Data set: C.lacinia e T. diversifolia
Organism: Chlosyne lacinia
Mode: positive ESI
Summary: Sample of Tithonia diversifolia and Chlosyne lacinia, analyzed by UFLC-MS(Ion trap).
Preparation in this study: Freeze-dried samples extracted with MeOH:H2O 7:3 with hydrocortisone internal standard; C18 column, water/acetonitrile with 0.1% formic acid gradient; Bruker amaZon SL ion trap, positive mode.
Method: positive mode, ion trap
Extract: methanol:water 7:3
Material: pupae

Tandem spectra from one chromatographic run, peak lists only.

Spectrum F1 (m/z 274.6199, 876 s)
VERY STRONG (70-100%): m/z 212.1948
STRONG (30-70%): m/z 231.2731; 233.2113; 271.7106
MEDIUM (10-30%): m/z 90.8749

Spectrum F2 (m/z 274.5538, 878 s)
VERY STRONG (70-100%): m/z 212.2622
STRONG (30-70%): m/z 257.2908
MEDIUM (10-30%): m/z 243.1168; 251.0233; 266.2422

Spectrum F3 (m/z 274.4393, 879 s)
VERY STRONG (70-100%): m/z 215.2419
STRONG (30-70%): m/z 250.9607; 257.2727
MEDIUM (10-30%): m/z 233.0520

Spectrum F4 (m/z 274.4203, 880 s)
VERY STRONG (70-100%): m/z 256.3363
MEDIUM (10-30%): m/z 88.3532; 102.2790
WEAK (0-10%): m/z 106.2136; 212.3287; 230.2122; 230.3778; 257.4920

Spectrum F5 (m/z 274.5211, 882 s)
VERY STRONG (70-100%): m/z 256.3651
MEDIUM (10-30%): m/z 88.2699; 102.2656; 106.2001
WEAK (0-10%): m/z 230.3226

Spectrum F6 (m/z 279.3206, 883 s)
VERY STRONG (70-100%): m/z 149.1333; 219.1627
STRONG (30-70%): m/z 205.1498
MEDIUM (10-30%): m/z 201.1907
WEAK (0-10%): m/z 177.1483; 205.2483; 223.1478

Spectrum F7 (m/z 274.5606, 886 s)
VERY STRONG (70-100%): m/z 256.7406
STRONG (30-70%): m/z 230.1707; 243.2419; 265.7731
MEDIUM (10-30%): m/z 199.1788

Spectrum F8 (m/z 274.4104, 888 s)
VERY STRONG (70-100%): m/z 255.2387
STRONG (30-70%): m/z 175.1484; 228.1169
MEDIUM (10-30%): m/z 145.1479; 161.1481; 227.2100; 229.0233
WEAK (0-10%): m/z 233.1323

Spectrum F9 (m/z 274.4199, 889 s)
VERY STRONG (70-100%): m/z 106.1263
STRONG (30-70%): m/z 191.2269; 203.1484
WEAK (0-10%): m/z 166.1785; 215.8353

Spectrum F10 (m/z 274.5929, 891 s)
VERY STRONG (70-100%): m/z 264.7732
STRONG (30-70%): m/z 200.0545; 212.1212; 228.0244; 255.2107; 259.2733
MEDIUM (10-30%): m/z 147.1481; 199.1480; 230.2048
WEAK (0-10%): m/z 228.2575; 233.0515

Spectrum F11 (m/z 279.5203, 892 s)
VERY STRONG (70-100%): m/z 149.1595; 219.1534
MEDIUM (10-30%): m/z 201.0471; 205.0901
WEAK (0-10%): m/z 167.1068; 205.2375; 223.1253; 237.1481

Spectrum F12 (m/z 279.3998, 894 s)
VERY STRONG (70-100%): m/z 149.1260; 219.1768
STRONG (30-70%): m/z 205.1255
MEDIUM (10-30%): m/z 201.1659
WEAK (0-10%): m/z 165.1478; 203.2103; 215.1489; 220.2419; 221.0857; 223.1089; 233.0865

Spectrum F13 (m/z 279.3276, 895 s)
VERY STRONG (70-100%): m/z 149.1625; 219.1062
MEDIUM (10-30%): m/z 201.1046; 205.1196
WEAK (0-10%): m/z 190.0231; 209.2110; 215.1726; 261.1317

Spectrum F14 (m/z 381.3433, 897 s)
VERY STRONG (70-100%): m/z 243.1600
STRONG (30-70%): m/z 215.2503; 261.1707
MEDIUM (10-30%): m/z 169.1977; 173.1676; 179.1726; 181.1781; 197.1942; 199.1676; 201.1633; 221.2230; 225.2167; 233.2048; 247.2709; 275.2064; 293.2361
WEAK (0-10%): m/z 147.1170; 159.1154; 161.1661; 171.1885; 257.3193; 331.2224

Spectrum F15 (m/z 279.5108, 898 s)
VERY STRONG (70-100%): m/z 149.1113; 219.0845
STRONG (30-70%): m/z 205.1634
MEDIUM (10-30%): m/z 201.1436
WEAK (0-10%): m/z 159.0232; 162.9607; 173.2108; 223.2208; 233.1688; 263.2109

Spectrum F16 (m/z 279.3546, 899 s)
VERY STRONG (70-100%): m/z 219.1399
STRONG (30-70%): m/z 149.1414
MEDIUM (10-30%): m/z 201.1392; 205.1402
WEAK (0-10%): m/z 223.2082; 261.1508

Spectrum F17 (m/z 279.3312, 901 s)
VERY STRONG (70-100%): m/z 149.1300; 219.1145
STRONG (30-70%): m/z 205.1690
WEAK (0-10%): m/z 201.1803; 215.1792; 223.2333

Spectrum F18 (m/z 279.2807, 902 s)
VERY STRONG (70-100%): m/z 219.1445
STRONG (30-70%): m/z 149.1186
MEDIUM (10-30%): m/z 201.1079; 205.1391
WEAK (0-10%): m/z 161.1045

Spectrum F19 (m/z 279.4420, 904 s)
VERY STRONG (70-100%): m/z 149.1689; 219.1499
MEDIUM (10-30%): m/z 201.1205; 205.1230

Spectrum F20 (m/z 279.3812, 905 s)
VERY STRONG (70-100%): m/z 149.1217; 219.1518
STRONG (30-70%): m/z 205.1603
MEDIUM (10-30%): m/z 201.1111
WEAK (0-10%): m/z 207.2419; 243.1463; 261.1709

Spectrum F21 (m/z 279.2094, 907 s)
VERY STRONG (70-100%): m/z 219.1268
STRONG (30-70%): m/z 149.0910
MEDIUM (10-30%): m/z 201.1175; 205.1761
WEAK (0-10%): m/z 233.1498; 246.3044; 261.2211

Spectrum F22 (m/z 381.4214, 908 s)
VERY STRONG (70-100%): m/z 243.1771
STRONG (30-70%): m/z 197.1707; 215.1699; 261.1792
MEDIUM (10-30%): m/z 169.2087; 181.1648; 201.1240; 225.1624; 275.2579; 279.1426
WEAK (0-10%): m/z 161.1821; 163.1328; 173.1942; 179.2063; 184.1761; 187.2013; 203.1216; 205.1804; 229.2092; 233.1804; 247.2795; 363.3792

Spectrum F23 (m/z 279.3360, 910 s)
VERY STRONG (70-100%): m/z 149.1644; 219.1217
MEDIUM (10-30%): m/z 201.1205; 205.0818

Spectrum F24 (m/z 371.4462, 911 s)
VERY STRONG (70-100%): m/z 129.1740
STRONG (30-70%): m/z 147.1727; 259.2066
MEDIUM (10-30%): m/z 241.2396; 355.1449
WEAK (0-10%): m/z 246.2104; 353.1484; 354.8670

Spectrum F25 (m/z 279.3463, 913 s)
VERY STRONG (70-100%): m/z 219.1141
STRONG (30-70%): m/z 149.1530
MEDIUM (10-30%): m/z 205.1838
WEAK (0-10%): m/z 172.8979

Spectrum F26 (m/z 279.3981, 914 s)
VERY STRONG (70-100%): m/z 149.1127; 219.0965
MEDIUM (10-30%): m/z 201.1676; 205.0905
WEAK (0-10%): m/z 173.1169; 204.2435; 223.1745; 261.2057

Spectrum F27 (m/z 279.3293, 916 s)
VERY STRONG (70-100%): m/z 219.0880
STRONG (30-70%): m/z 149.1262; 205.1773
MEDIUM (10-30%): m/z 201.1466
WEAK (0-10%): m/z 167.1482; 204.8277; 261.3260

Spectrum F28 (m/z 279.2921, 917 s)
VERY STRONG (70-100%): m/z 219.1351
STRONG (30-70%): m/z 149.1173
MEDIUM (10-30%): m/z 201.1536; 204.9589; 205.2037
WEAK (0-10%): m/z 243.2443; 257.1795; 261.2165

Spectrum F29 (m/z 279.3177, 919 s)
VERY STRONG (70-100%): m/z 219.1223
STRONG (30-70%): m/z 149.1106
MEDIUM (10-30%): m/z 201.0625
WEAK (0-10%): m/z 191.2125; 205.1110

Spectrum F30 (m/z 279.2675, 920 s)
VERY STRONG (70-100%): m/z 219.1399
STRONG (30-70%): m/z 149.1268
MEDIUM (10-30%): m/z 201.1003; 205.1407
WEAK (0-10%): m/z 161.1166; 181.1481; 188.2415; 204.7761; 215.1167; 223.2733; 261.1287
